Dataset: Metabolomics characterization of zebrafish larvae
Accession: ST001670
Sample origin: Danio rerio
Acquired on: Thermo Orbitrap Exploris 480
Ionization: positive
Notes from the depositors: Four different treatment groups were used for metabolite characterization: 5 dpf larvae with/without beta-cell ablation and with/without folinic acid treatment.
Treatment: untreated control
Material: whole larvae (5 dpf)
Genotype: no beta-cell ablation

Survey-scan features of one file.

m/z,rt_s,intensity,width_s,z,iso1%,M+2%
197.090,453,9.1e4,5,-,-,-
93.065,453,8.8e4,5,-,-,-
888.378,454,6.5e5,6,-,-,-
144.102,454,2.9e5,7,-,-,-
888.532,454,2.7e5,4,-,-,-
158.012,454,1.8e5,13,-,-,-
376.183,454,1.8e5,5,-,-,-
886.916,454,1.3e5,3,-,-,-
184.094,454,1.3e5,3,-,-,-
450.183,454,1.2e5,3,-,-,-
883.607,454,1.1e5,6,-,-,-
199.039,454,9.4e4,10,-,-,-
70.065,454,8.8e4,7,-,-,-
156.042,455,1.9e5,7,-,-,-
890.989,455,1.4e5,5,-,-,-
243.109,455,1.2e5,11,-,-,-
305.110,455,1.2e5,4,-,-,-
85.076,455,7.5e5,3,-,-,-
488.235,455,5.3e5,4,1,22,-
86.060,455,3.3e5,3,-,-,-
649.023,455,1.7e5,6,-,-,-
199.001,455,1.1e5,16,-,-,-
187.126,455,1.0e5,14,-,-,-
217.130,455,9.7e4,3,-,-,-
118.061,456,7.8e5,5,-,-,-
246.111,456,4.4e5,5,-,-,-
539.017,456,3.4e5,7,-,-,-
515.329,456,2.2e5,5,-,-,-
164.008,456,1.8e5,7,-,-,-
563.979,456,1.3e5,3,-,-,-
230.090,456,1.2e5,5,-,-,-
291.130,457,6.0e5,5,-,-,-
197.129,457,4.0e5,5,-,-,-
283.045,457,4.0e5,5,-,-,-
231.170,457,3.6e5,5,-,-,-
514.326,457,1.3e5,5,-,-,-
534.173,457,1.2e5,4,-,-,-
476.246,457,1.1e5,4,-,-,-
158.118,457,1.0e5,6,-,-,-
125.076,457,7.6e5,7,-,-,-
102.055,457,6.5e5,7,-,-,-
74.060,457,6.0e5,7,-,-,-
228.143,457,3.5e5,5,-,-,-
118.123,457,1.7e5,13,-,-,-
129.066,457,1.2e5,3,-,-,-
202.056,457,9.8e4,6,-,-,-
78.067,457,9.7e4,11,-,-,-
109.081,458,6.0e5,4,-,-,-
252.144,458,4.5e5,9,-,-,-
79.043,458,2.8e5,6,-,-,-
389.180,458,2.8e5,5,-,-,-
187.108,458,2.7e5,9,-,-,-
152.071,458,1.9e5,5,-,-,-
502.216,458,1.5e5,3,-,-,-
237.013,458,1.4e5,5,-,-,-
424.192,458,1.1e5,5,-,-,-
105.068,458,1.0e5,4,-,-,-
340.100,458,9.4e4,4,-,-,-
119.090,458,8.9e4,8,-,-,-
196.097,458,8.8e4,4,-,-,-
296.066,459,4.9e5,5,-,-,-
332.145,459,4.5e5,5,-,-,-
166.115,459,3.2e5,5,-,-,-
181.106,459,3.2e5,5,-,-,-
189.123,459,3.0e5,7,-,-,-
391.183,459,2.6e5,5,-,-,-
125.000,459,1.9e5,7,-,-,-
296.091,459,1.5e5,4,-,-,-
459.146,459,1.4e5,5,-,-,-
514.299,459,1.3e5,6,-,-,-
316.163,459,1.2e5,5,-,-,-
333.192,459,9.1e4,4,-,-,-
84.044,459,8.1e5,2,-,-,-
454.136,459,3.0e5,4,-,-,-
166.102,459,2.8e5,4,-,-,-
177.087,459,1.5e5,5,-,-,-
183.128,459,1.5e5,5,-,-,-
385.220,459,1.4e5,5,-,-,-
227.139,459,1.3e5,9,-,-,-
270.110,459,1.1e5,5,-,-,-
218.114,459,1.0e5,5,-,-,-
176.128,460,5.3e5,7,-,-,-
507.133,460,2.0e5,5,-,-,-
366.145,460,9.2e4,3,-,-,-
101.071,461,8.2e5,3,1,5,-
159.113,461,9.9e4,10,-,-,-
445.202,461,8.8e4,4,-,-,-
520.157,461,7.0e5,5,-,-,-
76.076,461,3.6e5,5,-,-,-
305.134,461,2.4e5,4,-,-,-
288.096,461,2.1e5,4,-,-,-
115.087,461,1.8e5,20,-,-,-
377.167,461,1.6e5,7,-,-,-
366.213,461,1.5e5,5,-,-,-
171.076,461,1.4e5,5,-,-,-
199.144,461,1.4e5,7,-,-,-
198.124,461,1.2e5,8,-,-,-
135.060,461,1.1e5,8,-,-,-
484.116,461,8.8e4,3,-,-,-
169.058,462,7.9e5,7,-,-,-
153.084,462,7.2e5,6,-,-,-
375.224,462,6.7e5,4,1,12,-
315.115,462,4.1e5,4,1,15,-
242.115,462,4.0e5,5,-,-,-
229.067,462,3.2e5,6,-,-,-
275.081,462,3.1e5,4,-,-,-
410.221,462,3.0e5,5,-,-,-
325.092,462,2.8e5,5,-,-,-
304.162,462,2.7e5,5,-,-,-
341.128,462,2.6e5,6,-,-,-
261.102,462,2.6e5,6,-,-,-
654.073,462,2.5e5,5,-,-,-
226.050,462,2.0e5,4,-,-,-
210.072,462,1.7e5,5,-,-,-
153.090,462,1.6e5,7,-,-,-
519.154,462,1.6e5,5,-,-,-
152.081,462,1.4e5,7,-,-,-
267.023,462,1.4e5,7,-,-,-
193.155,462,1.3e5,6,-,-,-
293.146,462,1.3e5,4,-,-,-
425.044,462,1.2e5,9,-,-,-
405.173,462,1.1e5,5,-,-,-
389.239,462,1.0e5,7,-,-,-
331.092,462,9.8e4,6,-,-,-
357.082,462,9.4e4,4,-,-,-
358.112,462,9.0e4,5,-,-,-
206.055,463,8.3e5,9,-,-,-
405.209,463,7.8e5,5,1,16,-
198.052,463,3.3e5,5,-,-,-
185.071,463,3.1e5,7,-,-,-
399.129,463,3.1e5,5,-,-,-
362.133,463,2.5e5,4,-,-,-
439.117,463,2.0e5,5,-,-,-
89.055,463,1.5e5,7,-,-,-
222.077,463,1.5e5,4,-,-,-
403.230,463,1.2e5,12,-,-,-
332.157,463,1.1e5,5,-,-,-
238.045,463,2.4e5,5,-,-,-
86.096,463,1.2e5,8,-,-,-
131.047,463,9.6e4,5,-,-,-
222.029,464,2.9e5,8,-,-,-
204.098,464,1.6e5,5,-,-,-
196.073,464,1.4e5,8,-,-,-
213.124,465,5.2e5,6,-,-,-
385.129,465,3.7e5,6,1,20,-
276.155,465,2.9e5,5,-,-,-
361.198,465,1.1e5,6,-,-,-
185.032,465,1.0e5,7,-,-,-
88.039,466,8.2e5,6,-,-,-
361.183,466,6.3e5,5,1,15,-
258.145,466,5.0e5,5,1,13,-
377.203,466,2.6e5,5,1,20,-
256.150,466,2.5e5,5,-,-,-
418.230,466,2.5e5,5,-,-,-
110.057,466,2.4e5,5,-,-,-
322.188,466,2.2e5,6,-,-,-
83.060,466,1.5e5,7,-,-,-
188.040,466,1.2e5,7,-,-,-
259.085,466,2.5e5,9,-,-,-
267.070,466,1.8e5,8,-,-,-
586.320,466,1.4e5,5,-,-,-
327.112,466,1.2e5,11,1,30,-
338.182,466,1.1e5,7,-,-,-
167.090,466,1.0e5,5,-,-,-
432.122,467,6.4e5,5,1,24,-
262.051,467,2.6e5,13,-,-,-
81.045,468,7.3e5,3,1,7,-
389.215,468,5.8e5,5,1,18,-
277.109,468,1.9e5,6,-,-,-
163.071,468,1.8e5,7,-,-,-
185.114,468,1.7e5,6,-,-,-
260.102,468,1.6e5,7,-,-,-
371.113,468,1.4e5,7,-,-,-
139.068,468,6.3e5,7,-,-,-
87.055,468,6.1e5,7,-,-,-
333.177,468,4.1e5,5,1,21,-
441.155,468,3.5e5,6,1,22,-
102.091,468,2.2e5,13,-,-,-
391.194,468,1.3e5,5,-,-,-
285.176,468,1.2e5,9,-,-,-
116.034,468,1.2e5,7,-,-,-
242.135,469,7.0e5,5,-,-,-
386.113,469,3.4e5,7,1,18,-
241.131,469,1.0e5,5,-,-,-
298.097,469,9.9e4,6,-,-,-
250.075,469,9.8e4,8,-,-,-
173.092,470,2.5e5,8,-,-,-
227.114,470,1.8e5,5,-,-,-
114.066,470,6.9e5,14,-,-,-
192.123,470,2.7e5,21,-,-,-
190.082,470,1.8e5,4,-,-,-
159.088,470,9.7e4,6,-,-,-
264.119,471,7.6e5,5,1,8,-
363.188,471,3.8e5,6,1,17,-
282.156,471,2.4e5,6,-,-,-
278.153,472,9.7e4,5,-,-,-
198.087,473,7.7e5,18,1,9,-
88.076,473,7.2e5,12,1,5,-
253.130,473,3.5e5,16,-,-,-
247.094,473,3.4e5,14,1,12,-
